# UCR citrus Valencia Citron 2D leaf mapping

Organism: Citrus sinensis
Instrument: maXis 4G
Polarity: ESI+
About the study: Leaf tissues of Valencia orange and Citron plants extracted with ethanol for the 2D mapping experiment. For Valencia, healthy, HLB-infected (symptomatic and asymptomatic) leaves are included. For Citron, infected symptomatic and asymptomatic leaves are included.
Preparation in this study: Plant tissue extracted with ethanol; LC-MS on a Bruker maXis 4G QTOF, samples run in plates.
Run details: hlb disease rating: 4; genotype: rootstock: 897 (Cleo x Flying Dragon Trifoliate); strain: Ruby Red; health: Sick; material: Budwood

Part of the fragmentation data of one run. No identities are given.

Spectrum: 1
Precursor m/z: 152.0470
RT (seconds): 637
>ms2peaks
152.0458	100.0
88.0523	17.0
109.0561	10.9
133.9738	5.2

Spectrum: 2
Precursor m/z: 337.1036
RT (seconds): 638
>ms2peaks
337.1028	100.0
119.0863	11.0
168.9992	7.4
205.1937	7.4
198.1799	7.1
312.9465	6.9
319.8850	6.7
139.1117	6.4
276.8723	6.2
95.0821	6.0
123.0747	5.7
319.3071	5.7
112.0744	5.5
184.8979	5.5

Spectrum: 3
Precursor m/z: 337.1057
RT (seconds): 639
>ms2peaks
337.1051	100.0
301.2794	7.5
121.1032	6.7
334.8296	4.7
170.1525	4.5
320.0814	4.5
135.0048	4.3
176.1503	4.3
191.1449	4.3
254.2407	4.3
256.9088	4.3
268.9785	4.3
313.8999	4.3
320.1140	4.3

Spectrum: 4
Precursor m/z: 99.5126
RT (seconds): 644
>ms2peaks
97.0092	100.0
88.0061	34.2
88.0219	13.7
74.9330	10.7
78.9949	5.4

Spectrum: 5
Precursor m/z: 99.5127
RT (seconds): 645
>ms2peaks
97.0077	100.0
88.0050	42.2
83.9960	14.3
98.0107	13.6

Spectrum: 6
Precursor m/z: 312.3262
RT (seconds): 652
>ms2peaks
312.3279	100.0
310.3275	12.6
139.1051	12.3
254.8665	12.3
163.0437	9.6
88.0697	8.0
184.8660	7.7
184.8885	7.7
276.2788	7.7
242.9273	7.3
251.9171	7.3
223.0743	6.9
290.0491	6.5
226.9497	5.0

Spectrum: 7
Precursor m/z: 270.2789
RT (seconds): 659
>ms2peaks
270.2765	100.0
248.0268	12.7
84.0792	8.6
242.9860	5.2
251.2080	5.0
255.1151	3.9
252.1634	3.0

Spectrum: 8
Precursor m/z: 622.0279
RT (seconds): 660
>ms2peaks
622.0306	100.0
540.0042	12.2
331.9495	10.9
267.9406	8.4
269.9489	6.8
250.9127	6.4
246.9241	6.0
455.9621	5.6
596.1749	5.4
329.1841	5.3
184.8878	5.1
229.9304	5.1
255.9278	4.7
334.0300	4.7

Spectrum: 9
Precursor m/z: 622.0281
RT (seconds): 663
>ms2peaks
622.0286	100.0
393.9700	13.6
223.1086	6.7
248.9222	6.2
620.4200	6.2
413.9746	5.2
248.9763	5.1
290.9215	5.1
344.7683	4.9
403.6884	4.9
184.8885	4.8
619.3651	4.8
540.0105	4.6
475.9872	4.3

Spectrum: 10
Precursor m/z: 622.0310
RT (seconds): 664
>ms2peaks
622.0282	100.0
620.4178	10.1
540.0067	9.1
269.9389	8.5
393.9770	7.1
241.9499	6.4
313.2307	6.4
477.0280	6.4
158.9921	5.4
267.9447	5.2
304.9865	5.2
415.9655	5.2
204.9758	4.9
265.9552	4.9

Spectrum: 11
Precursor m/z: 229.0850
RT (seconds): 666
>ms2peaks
229.0840	100.0
187.0758	13.4
186.9854	12.1
186.9578	11.8
119.9609	11.5
149.1114	10.2
118.9669	8.3
119.0862	7.6
151.1953	7.6
188.9799	7.6
155.0854	7.3
188.0418	7.0
175.0364	6.7
176.0425	6.4

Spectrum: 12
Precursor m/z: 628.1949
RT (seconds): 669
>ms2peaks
371.0990	100.0
223.0626	73.1
355.0742	43.0
285.0114	36.8
225.0419	36.0
372.1067	33.6
299.0625	33.1
373.0868	25.7
356.0698	24.3
224.0634	20.0
359.0281	19.1
300.0593	17.8
207.0346	14.9
397.3879	12.0

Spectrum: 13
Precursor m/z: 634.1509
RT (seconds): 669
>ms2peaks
634.1440	100.0
285.0164	18.6
225.0661	17.4
372.1070	16.2
374.0984	15.6
223.0627	13.5
224.0609	12.9
287.0178	12.9
298.0821	12.3
448.1131	12.3
301.0551	11.7
357.0760	11.7
302.0662	11.1
300.0569	10.8

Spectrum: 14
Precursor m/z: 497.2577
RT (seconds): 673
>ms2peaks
335.1538	100.0
332.1561	38.5
189.0057	37.1
337.1407	31.9
261.2192	27.8
140.9830	21.7
85.0302	21.4
225.0440	20.6
336.1510	20.3
367.1545	20.3
203.0207	19.7
335.2565	19.7
243.0540	19.4
135.1224	18.6

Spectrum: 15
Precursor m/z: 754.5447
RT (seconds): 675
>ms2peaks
754.5452	100.0
184.0722	5.7
592.4796	1.8
500.3153	1.8
396.2441	1.7
574.4900	1.6
467.2920	1.5
501.3453	1.2
552.4939	1.2
177.0041	1.1
630.9667	0.9
752.6230	0.9
184.8900	0.9
345.1536	0.8

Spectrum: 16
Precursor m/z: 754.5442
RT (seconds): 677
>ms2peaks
754.5440	100.0
184.0711	3.9
510.3100	2.4
708.0190	1.8
191.0946	1.8
291.2113	1.6
335.3192	1.6
348.2542	1.5
265.1818	1.4
288.2443	1.4
500.3220	1.3
711.0867	1.3
351.2514	1.3
480.2716	1.3

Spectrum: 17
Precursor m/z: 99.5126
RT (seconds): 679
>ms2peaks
97.0102	100.0
79.9986	30.2
88.0029	29.5
98.0064	17.4

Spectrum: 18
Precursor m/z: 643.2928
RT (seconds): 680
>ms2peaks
643.2894	100.0
640.4200	6.3
90.9819	5.7
192.1825	4.6
365.1849	4.1
125.0998	4.0
478.6697	4.0
539.2415	4.0
289.1950	3.7
540.5856	3.7
617.4114	3.7
141.1593	3.6
337.0966	3.6
598.8668	3.6

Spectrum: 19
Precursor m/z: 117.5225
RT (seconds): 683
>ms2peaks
112.9552	100.0
76.9350	78.3
106.0146	69.5
97.0049	60.9
97.9496	47.8
94.0345	43.5

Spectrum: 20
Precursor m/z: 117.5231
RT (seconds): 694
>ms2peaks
94.9505	100.0
76.9314	80.0
75.0569	46.7

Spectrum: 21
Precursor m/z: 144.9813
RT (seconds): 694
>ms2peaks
121.9655	100.0
144.9811	71.7
123.9634	21.8
135.9670	7.7
117.9572	5.1
121.9186	4.2
100.9706	3.6

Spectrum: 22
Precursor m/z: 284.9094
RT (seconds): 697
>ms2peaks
261.8953	100.0
233.8994	56.4
283.2823	41.5
243.8860	33.5
279.8962	32.4
251.9108	23.4
263.8895	22.3
259.9047	21.8
210.8883	21.3
220.8753	21.3
238.8693	18.1
253.9126	18.1
281.8982	18.1
139.1189	17.0

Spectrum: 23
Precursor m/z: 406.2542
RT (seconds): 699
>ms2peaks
385.7413	100.0
394.7456	79.8
395.7460	43.8
386.2412	27.2
384.2380	23.9
396.2484	20.2
385.6935	14.4
127.0402	13.4
387.7313	12.5
395.2337	12.1
175.9980	11.7
386.7450	11.7
242.0746	10.1
97.0319	9.9

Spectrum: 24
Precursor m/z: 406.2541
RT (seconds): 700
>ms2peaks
394.7474	100.0
385.7412	94.6
386.2389	49.9
85.0282	46.4
145.0490	45.9
395.2460	35.8
386.7364	35.1
384.2407	34.8
127.0398	18.1
396.2467	18.1
395.7552	14.8
181.0517	14.4
387.7698	12.9
384.7420	11.3

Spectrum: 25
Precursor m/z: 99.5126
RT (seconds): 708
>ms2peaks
97.0092	100.0
88.0034	26.5

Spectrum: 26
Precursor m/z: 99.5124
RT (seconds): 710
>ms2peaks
97.0090	100.0
98.0057	55.8
74.9417	27.9

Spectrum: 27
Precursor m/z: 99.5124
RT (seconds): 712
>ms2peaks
97.0075	100.0
88.0046	85.1
98.0086	19.8

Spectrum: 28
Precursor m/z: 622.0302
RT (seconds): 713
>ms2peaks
622.0280	100.0
540.0071	12.0
229.9147	7.8
475.9989	7.7
619.3534	7.3
393.9709	6.7
87.0421	6.4
265.9179	5.4
188.9760	5.2
230.9140	5.2
312.8950	5.2
295.0574	5.0
309.9437	4.9
360.0673	4.9

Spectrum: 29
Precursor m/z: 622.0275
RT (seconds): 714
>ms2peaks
622.0338	100.0
245.9392	12.1
477.9868	11.1
413.9753	9.6
184.8946	9.1
540.0012	7.2
558.0302	6.7
267.9492	6.5
556.7151	6.5
264.0583	6.3
268.8702	6.3
455.9906	6.1
597.9819	6.0
210.9301	5.6

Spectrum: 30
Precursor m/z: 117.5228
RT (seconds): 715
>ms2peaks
112.9543	100.0
114.0212	64.0
100.9601	56.0
76.9341	48.0
115.9655	48.0
103.9400	44.0

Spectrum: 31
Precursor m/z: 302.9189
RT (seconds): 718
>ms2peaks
301.1313	100.0
193.0404	80.0
233.8990	62.8
284.8056	60.0
279.8532	57.1
301.2028	57.1
243.8964	51.4
229.1231	31.4

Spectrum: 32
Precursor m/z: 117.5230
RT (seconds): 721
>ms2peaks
76.0268	100.0
76.9366	100.0
94.9476	57.2
108.0113	39.3

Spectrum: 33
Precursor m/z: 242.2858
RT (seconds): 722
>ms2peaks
242.2829	100.0
100.1155	15.9
155.0895	15.5
97.1024	12.1
199.0757	10.8
174.9966	10.3
90.9737	9.9
105.0343	9.9
116.9715	9.9
128.0585	9.9
215.8943	9.9
232.1211	9.9
184.8795	9.5
196.9695	9.5

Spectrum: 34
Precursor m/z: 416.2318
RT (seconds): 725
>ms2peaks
286.1262	100.0
287.1238	60.0
335.1562	59.4
261.2226	58.3
81.0704	54.8
149.1343	46.3
332.1555	45.1
217.0333	41.7
243.2053	38.3
208.9994	37.1
336.1543	36.0
191.0034	34.9
119.0879	29.7
288.1234	28.6

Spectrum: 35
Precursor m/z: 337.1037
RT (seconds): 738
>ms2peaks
337.1066	100.0
183.1048	8.1
230.8740	7.9
149.1320	7.0
249.0846	6.7
131.0676	6.5
272.8805	6.5
200.8758	5.6
171.1579	5.3
190.9030	5.3
97.1016	5.1
238.1365	4.9
201.1378	4.6
135.1117	4.4

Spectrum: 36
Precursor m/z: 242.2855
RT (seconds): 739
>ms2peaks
242.2850	100.0
238.9218	12.3
210.8859	10.8
176.0273	8.3
203.8831	8.3
179.9766	7.7
219.9552	6.2
189.0426	5.8

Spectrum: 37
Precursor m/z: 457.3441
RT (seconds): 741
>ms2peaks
457.3424	100.0
233.0921	26.1
120.9661	17.0
364.2316	11.7
345.2194	10.3
98.9898	8.6
215.0868	7.7
334.8264	7.4
184.8865	6.7
235.0951	6.7
391.7928	6.7
240.2684	6.5
413.7948	6.5
319.9055	5.8

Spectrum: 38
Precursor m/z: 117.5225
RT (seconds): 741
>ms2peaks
95.9480	100.0
76.9343	90.3
94.9476	83.9
100.0783	83.9

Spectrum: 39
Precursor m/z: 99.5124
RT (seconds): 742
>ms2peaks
97.0099	100.0
88.0026	36.5
74.9405	10.2
92.9483	7.0

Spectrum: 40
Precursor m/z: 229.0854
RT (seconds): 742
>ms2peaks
229.0836	100.0
175.0403	14.4
145.9533	14.1
159.0427	12.6
216.0334	12.6
225.9024	11.1
184.8907	9.9
192.1459	9.6
186.9795	8.4
148.9579	7.8
143.0769	7.2
213.1276	7.2
214.0613	7.2
204.9644	6.6

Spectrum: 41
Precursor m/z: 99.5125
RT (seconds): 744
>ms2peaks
97.0091	100.0
88.0025	58.3
98.0053	22.6

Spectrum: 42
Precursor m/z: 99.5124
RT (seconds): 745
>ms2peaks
97.0099	100.0
89.0014	23.4
88.0031	18.9
98.0076	17.7
87.0056	9.1

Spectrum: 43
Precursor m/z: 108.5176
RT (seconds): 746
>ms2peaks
97.0106	100.0
100.0013	91.3
83.9954	76.1

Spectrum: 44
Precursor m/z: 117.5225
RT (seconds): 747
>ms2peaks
76.9311	100.0
104.9387	44.4

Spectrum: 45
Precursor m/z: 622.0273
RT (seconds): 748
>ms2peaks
622.0277	100.0
393.9689	12.8
284.8109	8.9
619.3758	7.8
395.9670	7.6
540.0217	7.6
320.0032	7.4
602.0060	7.2
278.8593	6.8
496.4936	6.6
245.8950	6.4
455.3368	6.4
182.9629	6.0
430.6884	6.0

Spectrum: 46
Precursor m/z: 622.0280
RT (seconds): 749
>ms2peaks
622.0308	100.0
539.9887	12.6
245.9386	12.0
90.9773	8.7
309.9453	8.7
190.9016	8.5
619.3761	8.5
598.7809	8.1
620.3670	8.1
495.3972	7.9
534.9186	7.1
619.4315	6.9
517.6314	6.3
308.2009	5.9

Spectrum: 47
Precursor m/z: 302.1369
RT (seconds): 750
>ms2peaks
302.1355	100.0
162.9204	19.0
236.9186	14.6
177.1243	13.7
244.1145	13.2
182.1088	11.7
98.0994	11.2
215.2359	10.7
134.0972	10.2
162.9000	10.2
176.1200	10.2
255.2507	10.2
261.8704	10.2
90.9772	8.8

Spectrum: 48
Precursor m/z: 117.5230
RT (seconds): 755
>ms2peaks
94.9343	100.0

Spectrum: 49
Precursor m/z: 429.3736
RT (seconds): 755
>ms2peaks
429.3694	100.0
165.0909	19.6
177.0909	17.5
166.0939	13.3
192.1136	10.5
340.8299	10.3
226.9466	10.0
177.0216	9.6
178.0976	9.6
227.1336	8.6
184.8866	8.4
409.7055	7.9
101.0695	7.5
284.1708	7.0

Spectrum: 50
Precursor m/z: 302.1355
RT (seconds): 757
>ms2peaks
302.1358	100.0
180.9149	15.2
95.0176	11.9
181.9250	11.6
280.8927	11.2
300.2909	8.7
254.8945	8.3
300.1942	8.3
167.0382	7.2
169.9539	5.8
279.9037	5.1
298.9478	4.0

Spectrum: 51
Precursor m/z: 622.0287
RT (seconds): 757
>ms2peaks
622.0265	100.0
495.4044	13.9
619.3679	12.2
539.9980	11.0
184.8849	8.7
393.9754	7.9
477.9901	7.7
140.9767	7.0
245.9364	7.0
364.2658	6.8
551.2821	6.6
596.6896	6.4
291.9462	6.2
227.9699	5.6

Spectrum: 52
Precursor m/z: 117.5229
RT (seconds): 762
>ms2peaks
76.9364	100.0
94.9356	75.9
111.9439	75.9
98.9516	65.5

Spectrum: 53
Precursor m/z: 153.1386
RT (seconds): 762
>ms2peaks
153.1368	100.0
111.0900	16.1
111.0659	10.7
125.9566	5.7

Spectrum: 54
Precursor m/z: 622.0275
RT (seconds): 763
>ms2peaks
622.0303	100.0
337.2732	38.5
339.2883	24.9
601.5140	21.5
619.5366	14.4
619.3599	10.4
184.8910	9.7
540.0046	7.2
241.9517	6.6
338.2686	6.6
373.9633	6.5
337.2370	6.3
383.2264	6.3
90.9787	6.0

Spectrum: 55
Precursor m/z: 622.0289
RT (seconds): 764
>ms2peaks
622.0279	100.0
337.2721	23.6
540.0121	18.7
619.5333	16.7
601.5244	14.2
284.8056	10.4
603.5325	9.8
289.2119	9.4
111.1171	9.1
229.9220	8.7
413.9614	8.5
619.3721	7.9
90.9447	6.9
311.9479	6.3

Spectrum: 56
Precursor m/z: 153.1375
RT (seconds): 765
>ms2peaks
153.1399	100.0
110.0707	14.4
125.0683	9.0
139.9932	7.6
136.0786	6.5
135.0540	6.2
116.9707	3.1

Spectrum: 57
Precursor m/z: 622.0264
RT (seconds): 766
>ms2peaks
622.0286	100.0
337.2679	13.7
245.9346	8.5
619.4318	8.5
620.3623	8.5
393.9699	8.3
283.0907	7.9
190.8983	7.7
245.9107	7.7
184.8888	7.3
204.9511	7.3
244.9348	6.8
341.2974	6.8
395.2946	6.4

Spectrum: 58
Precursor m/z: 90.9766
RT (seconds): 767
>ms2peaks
88.0043	100.0

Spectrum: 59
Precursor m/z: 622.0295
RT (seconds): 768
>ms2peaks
622.0276	100.0
337.2705	15.9
190.9038	14.2
619.4119	10.9
288.8307	10.7
535.9424	10.2
331.9504	9.7
619.3582	9.7
289.0504	9.5
249.9349	8.7
101.0649	8.2
162.9023	8.2
620.2996	8.2
342.3058	7.5

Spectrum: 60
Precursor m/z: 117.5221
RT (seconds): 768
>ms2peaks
93.9488	100.0
94.9433	92.5
115.9633	88.9
75.0534	74.0
75.9448	62.9

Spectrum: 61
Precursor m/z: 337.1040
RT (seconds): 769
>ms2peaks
337.1064	100.0
335.2403	7.8
167.8390	6.4
269.1679	6.2
190.9071	5.6
279.0992	5.0
294.3132	5.0
294.1563	4.8
118.8752	4.6
239.9141	4.6
252.8435	4.6
254.8555	4.2
145.0817	4.0
242.8715	4.0

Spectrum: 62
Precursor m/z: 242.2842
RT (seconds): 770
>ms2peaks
242.2809	100.0
178.9570	15.5
240.2397	10.6
201.9814	8.1
215.1241	8.1
192.8744	7.7
234.8941	7.7
173.0710	7.4
136.9832	7.1
197.9777	6.8
185.8869	5.8
238.8705	5.8
202.9950	5.2
199.2189	4.5

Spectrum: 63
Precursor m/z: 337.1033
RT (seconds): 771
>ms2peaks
337.1048	100.0
83.0491	6.0
149.1346	5.6
335.1707	5.6
240.2427	5.4
125.9880	5.2
218.8918	5.2
296.3244	5.2
332.7327	5.1
97.1030	4.5
142.9426	4.5
262.2282	4.1
335.0065	4.1
167.9214	3.9

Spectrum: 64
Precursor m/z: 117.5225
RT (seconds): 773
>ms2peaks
85.0391	100.0
94.9438	75.0
76.0358	62.5
76.9341	62.5

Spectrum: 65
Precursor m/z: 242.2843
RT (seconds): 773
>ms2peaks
242.2850	100.0
135.0571	13.7
107.9654	11.5
132.0803	10.8
84.0861	9.7
202.0441	9.0
131.0486	8.6
161.9680	8.3
184.0709	8.3
108.0545	7.9
200.0902	7.9
218.0399	7.9
215.1053	6.5
239.0892	6.5

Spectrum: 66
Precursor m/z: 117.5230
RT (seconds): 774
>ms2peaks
94.9439	100.0
75.0568	58.1
76.9337	35.5

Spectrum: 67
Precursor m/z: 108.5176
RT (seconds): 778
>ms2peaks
97.0088	100.0
88.8880	87.8
80.9433	75.6

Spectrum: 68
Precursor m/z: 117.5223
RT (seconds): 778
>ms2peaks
104.9400	100.0
76.9308	48.6

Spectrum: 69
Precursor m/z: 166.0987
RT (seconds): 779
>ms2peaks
166.0959	100.0
124.0868	16.6
125.0811	14.5
124.0380	9.8
127.0887	9.8
109.0733	8.4
120.9626	8.1
125.1005	8.1
149.1062	8.1
123.0677	7.8
124.1085	7.8
150.0642	7.8
126.0520	7.4
149.0642	7.1

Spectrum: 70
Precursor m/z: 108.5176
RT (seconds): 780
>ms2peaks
108.5177	100.0
99.5128	38.3
90.5094	35.8

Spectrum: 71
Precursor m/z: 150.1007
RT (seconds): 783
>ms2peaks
110.0767	100.0
109.0745	95.0
124.0883	45.0
107.9657	43.3
80.9404	38.3
105.0322	38.3
108.9029	31.7
111.0782	30.0
100.9713	21.7
136.0918	18.3

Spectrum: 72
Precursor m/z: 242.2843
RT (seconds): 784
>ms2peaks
242.2856	100.0
88.0792	12.6
222.1823	12.2
200.0143	10.9
190.0301	10.5
192.8751	10.5
218.9754	10.5
139.9855	10.1
226.1790	10.1
186.1252	9.7
198.0761	9.2
141.1266	8.8
215.1475	8.0
208.0939	7.6

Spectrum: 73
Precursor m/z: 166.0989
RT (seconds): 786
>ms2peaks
166.0984	100.0
124.0834	39.2
125.0813	17.6
83.0630	11.5
149.0821	11.5
84.0583	10.4
148.0825	10.1
139.1244	9.4
129.0000	9.0
123.0820	7.6
147.0571	7.2
82.9427	4.7

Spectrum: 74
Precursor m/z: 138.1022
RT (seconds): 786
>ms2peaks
138.1040	100.0
117.9739	12.8
126.9700	11.4
119.9564	10.3
122.0853	9.9
113.0494	8.4
108.0570	8.1
115.9612	5.1
118.9397	5.1
116.9697	4.4

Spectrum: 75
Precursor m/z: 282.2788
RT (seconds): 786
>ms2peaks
282.2764	100.0
233.8991	35.6
240.2623	24.1
116.9740	14.6
261.8972	13.9
279.8980	12.9
109.1076	12.5
86.0983	12.2
256.8928	12.2
174.1028	11.9
261.8233	10.8
123.1189	10.2
115.9658	9.5
248.1201	9.5

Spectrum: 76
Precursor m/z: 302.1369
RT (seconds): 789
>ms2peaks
302.1337	100.0
89.0617	18.4
83.0857	11.7
267.1506	9.9
259.1117	8.5
225.1679	7.6
232.8916	7.6
216.1086	7.2
236.8825	6.7
282.8939	6.7
242.0867	6.3
245.1325	4.9
284.8090	4.9

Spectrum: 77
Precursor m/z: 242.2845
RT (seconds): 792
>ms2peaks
242.2856	100.0
107.9647	9.0
239.8751	8.7
240.2263	8.7
85.0994	6.8
227.0840	6.8
90.9730	6.5
218.9710	6.5
100.0739	5.9
161.0961	5.6
208.1757	5.6
157.9825	4.6
203.0664	4.0

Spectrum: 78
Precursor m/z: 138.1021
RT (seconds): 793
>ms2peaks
138.1048	100.0
82.0652	10.5
122.0683	8.7
120.0432	6.1
129.9527	5.5
116.9734	4.7
96.0780	3.5

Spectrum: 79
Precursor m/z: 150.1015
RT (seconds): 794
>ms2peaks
109.0777	100.0
80.9481	94.8
133.0766	84.2
135.0772	28.9

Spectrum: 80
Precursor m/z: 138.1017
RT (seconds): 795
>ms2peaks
138.1028	100.0
116.9698	14.4
82.0559	8.6
121.0650	7.9
112.1088	6.0
123.0661	5.3
119.9462	4.2

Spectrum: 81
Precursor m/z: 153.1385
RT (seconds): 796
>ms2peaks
153.1362	100.0
124.0833	14.4
111.0899	9.6
125.1075	8.8
135.9208	7.7
112.0472	6.1
125.0843	4.8

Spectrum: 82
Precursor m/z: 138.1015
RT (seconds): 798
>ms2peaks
138.1003	100.0
132.9157	17.1
116.9737	15.2
109.0776	10.1
115.9566	5.4

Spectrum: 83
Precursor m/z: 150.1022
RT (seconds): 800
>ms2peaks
150.1006	100.0
92.9044	12.5
80.9482	8.1
110.0700	8.1
133.0747	7.7
133.9309	6.4
124.0876	6.1
135.0785	6.1

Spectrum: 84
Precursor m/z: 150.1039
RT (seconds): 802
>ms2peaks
150.1025	100.0
82.9447	25.2
132.0799	13.7
133.0750	13.7
122.0622	10.0
133.9306	9.3
109.0760	8.1
111.0677	8.1
80.9479	5.6
112.0633	4.1
134.0785	4.1

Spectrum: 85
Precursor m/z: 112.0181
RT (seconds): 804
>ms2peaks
97.0094	100.0
106.0154	56.8
109.0193	43.9
98.0059	41.1
88.0045	36.9
89.0020	27.0
107.0127	21.6
110.0157	20.4
99.0048	8.5
84.0505	7.0
112.0193	6.6
100.0142	6.3
93.9555	6.1

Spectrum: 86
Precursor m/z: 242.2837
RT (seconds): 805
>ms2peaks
242.2823	100.0
90.9761	12.0
106.9488	10.4
214.1024	7.3
187.0879	6.6
161.9679	6.3
160.0221	5.9
145.9857	5.7
147.0917	5.7
114.9560	5.4
151.9877	5.2
184.9179	4.8
82.9447	4.3
179.9801	3.6

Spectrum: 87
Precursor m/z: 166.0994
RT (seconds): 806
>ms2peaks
166.0994	100.0
124.0881	59.6
125.0827	12.5
148.0910	12.5
147.0876	10.4
126.0673	8.1
83.0635	7.9
91.0575	7.4
137.1115	5.8
126.1063	5.6
125.0569	5.3
149.0830	5.1
96.9143	4.9
138.0902	4.4

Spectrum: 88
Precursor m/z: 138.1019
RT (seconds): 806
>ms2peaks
138.1028	100.0
96.0782	7.9
135.0548	7.1

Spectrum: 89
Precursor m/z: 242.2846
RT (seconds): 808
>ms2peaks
242.2856	100.0
90.9776	13.4
133.9739	9.7
145.0669	8.9
114.9643	8.2
172.9781	7.8
163.1010	7.4
217.8774	7.1
158.0973	6.7
218.8680	5.6

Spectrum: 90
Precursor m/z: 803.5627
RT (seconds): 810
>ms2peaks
803.5651	100.0
523.3375	5.5
521.3077	4.9
338.2737	4.5
90.9753	4.4
465.0047	4.4
87.0441	4.3
426.9156	3.6
801.4191	3.6
135.1221	3.3
516.3481	3.3
360.1342	3.2
531.3400	3.2
763.0151	3.2

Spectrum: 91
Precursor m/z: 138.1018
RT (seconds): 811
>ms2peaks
138.1008	100.0
80.9472	8.7
105.0710	7.0
110.0348	6.0
95.0446	5.3
116.9695	5.1
109.0747	4.0
122.0841	2.8
